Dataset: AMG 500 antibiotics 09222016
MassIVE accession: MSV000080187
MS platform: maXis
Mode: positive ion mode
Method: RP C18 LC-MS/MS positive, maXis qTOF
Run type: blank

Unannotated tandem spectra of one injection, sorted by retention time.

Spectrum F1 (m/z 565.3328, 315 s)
79.0541: 3.0; 81.0704: 2.8; 91.0507: 2.7; 95.0839: 5.5; 105.0532: 2.8; 117.0680: 2.6; 119.0860: 2.9; 130.0856: 3.7; 157.0957: 2.6; 157.1245: 2.9; 161.0646: 3.1; 173.1302: 5.8; 184.0719: 3.2; 219.2202: 3.2; 257.1667: 3.1; 260.2475: 2.6; 273.2625: 3.1; 305.2433: 2.8; 327.2728: 2.9; 385.2762: 6.3; 426.3473: 2.7; 437.2463: 2.6; 445.2961: 8.1; 505.3091: 5.7; 540.2739: 3.2; 563.3276: 2.9; 563.3612: 6.3; 565.3318: 100.0

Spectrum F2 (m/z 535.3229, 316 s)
101.0603: 6.5; 109.1016: 3.8; 117.0585: 4.1; 131.0831: 7.3; 135.1189: 3.4; 170.0888: 4.1; 179.0387: 3.5; 218.1194: 3.4; 228.0892: 4.2; 244.9116: 4.3; 250.0375: 3.7; 255.2274: 4.8; 287.1251: 4.7; 311.2770: 4.1; 345.1586: 3.9; 353.2866: 3.5; 361.1898: 4.7; 375.1744: 4.0; 384.7232: 3.5; 427.3082: 3.4; 469.3318: 3.4; 470.1312: 5.3; 475.3108: 5.4; 477.2744: 4.1; 513.4149: 3.4; 525.3592: 4.9; 533.3548: 4.8; 535.3250: 100.0

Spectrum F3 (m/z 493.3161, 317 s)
83.0506: 7.2; 93.0685: 6.3; 116.9966: 5.7; 118.0533: 4.0; 127.1040: 4.3; 143.0781: 4.2; 153.0898: 7.0; 155.0346: 9.7; 161.9039: 4.0; 175.1535: 4.3; 201.0901: 6.5; 227.1940: 5.1; 241.1309: 4.6; 255.2353: 15.9; 259.1398: 4.1; 283.2557: 4.3; 307.1960: 4.3; 313.2476: 4.7; 365.2628: 4.2; 373.2806: 15.9; 393.2741: 4.6; 399.2351: 4.8; 431.2972: 5.1; 434.2601: 8.2; 464.8209: 4.2; 490.2850: 5.3; 491.2963: 100.0; 493.3139: 80.8

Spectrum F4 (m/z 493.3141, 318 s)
105.0699: 2.5; 133.0814: 3.1; 135.1223: 2.8; 139.0387: 3.6; 149.1333: 3.7; 161.1361: 3.7; 179.0684: 4.6; 182.1769: 2.6; 183.0605: 2.8; 186.1407: 2.6; 189.1686: 3.5; 201.1165: 3.9; 227.2048: 3.2; 243.2970: 2.8; 255.2278: 5.6; 273.1750: 2.8; 275.2385: 3.1; 295.9375: 2.8; 304.9634: 2.7; 334.3146: 3.1; 343.1868: 3.3; 371.2288: 2.6; 405.2036: 2.9; 433.2894: 11.8; 435.2664: 4.3; 447.3432: 2.9; 491.2988: 79.5; 493.3155: 100.0

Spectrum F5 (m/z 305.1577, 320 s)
85.0618: 6.3; 87.0436: 4.5; 95.0897: 6.5; 113.0572: 6.5; 145.1060: 5.9; 149.0573: 7.3; 153.0029: 13.6; 155.0204: 6.5; 165.1203: 5.7; 165.1616: 9.6; 167.1069: 6.1; 171.0175: 12.6; 190.1683: 7.1; 223.1084: 7.1; 239.1125: 7.5; 241.0840: 7.3; 250.2143: 6.5; 303.0887: 5.7; 303.1458: 11.2; 303.2004: 4.7; 305.1575: 100.0

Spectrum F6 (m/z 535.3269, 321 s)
89.0641: 4.2; 93.0719: 11.2; 95.0866: 5.1; 101.0601: 7.2; 107.0851: 4.1; 127.0393: 4.3; 151.1089: 4.0; 167.1328: 5.3; 173.1331: 7.7; 185.0455: 4.0; 199.0592: 8.5; 247.1685: 4.6; 255.2313: 5.4; 266.8454: 5.5; 301.2178: 4.2; 331.7427: 4.6; 335.2970: 6.8; 353.2723: 4.0; 359.2702: 4.4; 393.3442: 4.0; 410.3893: 4.1; 415.2977: 4.1; 469.7862: 4.2; 477.3505: 4.6; 508.8091: 5.4; 533.3035: 6.7; 533.3978: 6.8; 535.3276: 100.0

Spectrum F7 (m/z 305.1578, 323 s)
81.0709: 8.0; 83.0868: 11.3; 134.0758: 10.1; 185.1151: 7.3; 187.1091: 6.5; 199.1033: 9.8; 199.1692: 4.5; 223.1150: 7.0; 239.1161: 7.8; 243.0714: 13.3; 263.1991: 12.6; 303.1465: 21.6; 303.3208: 10.1; 305.1569: 100.0

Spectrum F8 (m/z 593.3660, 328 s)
84.0560: 5.7; 93.0718: 8.7; 99.0799: 6.0; 103.0415: 7.9; 109.1001: 10.6; 117.0941: 24.2; 121.1044: 6.3; 147.1190: 12.1; 150.1364: 6.3; 155.0018: 6.3; 175.1302: 9.6; 217.1911: 7.8; 224.1393: 5.8; 227.1996: 10.6; 248.1520: 6.9; 331.1999: 6.4; 402.2097: 6.4; 413.3039: 8.1; 473.3195: 9.1; 473.3629: 6.9; 475.3351: 10.4; 476.2915: 12.7; 533.3490: 13.6; 547.3449: 6.0; 564.8009: 9.1; 589.3730: 5.8; 591.3685: 16.7; 593.3622: 100.0

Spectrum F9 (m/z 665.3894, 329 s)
79.0567: 3.2; 81.0731: 5.7; 91.0494: 2.5; 95.0865: 3.2; 119.0851: 2.8; 121.1033: 5.6; 133.1024: 4.9; 134.1059: 2.7; 149.1284: 3.6; 171.1097: 2.5; 239.1753: 3.0; 286.1820: 2.3; 317.2478: 2.4; 337.2832: 2.6; 339.2863: 2.6; 343.3029: 3.1; 366.7646: 4.0; 425.3028: 8.5; 426.2971: 5.4; 485.3197: 13.4; 486.3355: 3.9; 487.3401: 3.6; 545.3499: 9.5; 548.3622: 3.9; 605.3645: 5.6; 606.3868: 2.4; 663.4206: 2.7; 665.3897: 100.0

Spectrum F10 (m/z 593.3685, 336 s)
79.0554: 2.5; 81.0665: 3.1; 89.0613: 4.0; 91.0567: 2.5; 101.0620: 3.7; 143.0910: 3.0; 146.1101: 2.5; 149.1322: 4.0; 161.1407: 2.8; 199.1200: 2.8; 207.0081: 2.8; 221.1513: 3.5; 227.1973: 3.8; 256.2115: 3.1; 311.3005: 2.8; 340.2827: 2.7; 347.7394: 2.4; 353.2270: 2.4; 356.7497: 3.0; 411.2417: 2.9; 411.2732: 3.9; 413.3141: 3.8; 473.3165: 7.6; 531.3331: 2.8; 533.3345: 9.0; 591.3398: 6.4; 591.3654: 5.6; 593.3652: 100.0

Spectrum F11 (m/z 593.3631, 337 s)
91.0543: 4.3; 95.0873: 8.1; 98.9858: 4.7; 117.0918: 4.9; 121.1002: 7.8; 123.1153: 5.8; 129.0708: 4.5; 133.0665: 5.0; 142.0874: 4.6; 145.0953: 3.8; 147.0428: 3.9; 159.0826: 4.5; 159.1168: 6.2; 184.0937: 4.1; 201.1528: 4.1; 243.1428: 4.1; 276.2010: 4.7; 413.2986: 12.9; 441.7401: 5.5; 473.3417: 11.2; 474.3264: 4.2; 493.2436: 3.8; 509.2670: 4.4; 533.3421: 5.5; 566.4929: 4.5; 591.3470: 7.8; 591.3716: 6.5; 593.3659: 100.0

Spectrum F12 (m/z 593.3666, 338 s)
81.0710: 8.4; 93.0382: 5.3; 106.0490: 6.2; 117.0918: 6.5; 121.1007: 5.5; 131.0846: 4.6; 133.0838: 4.7; 134.1089: 5.0; 135.1173: 9.3; 144.1025: 5.4; 145.1021: 6.6; 159.0963: 6.0; 161.1301: 6.6; 173.1280: 5.4; 184.0704: 4.6; 230.0439: 6.0; 244.2357: 4.8; 274.2119: 6.0; 274.8576: 5.1; 294.7292: 4.8; 320.6882: 5.7; 331.3002: 4.8; 373.3202: 5.0; 413.3014: 13.2; 473.3236: 9.7; 533.3498: 7.1; 591.3590: 10.3; 593.3649: 100.0
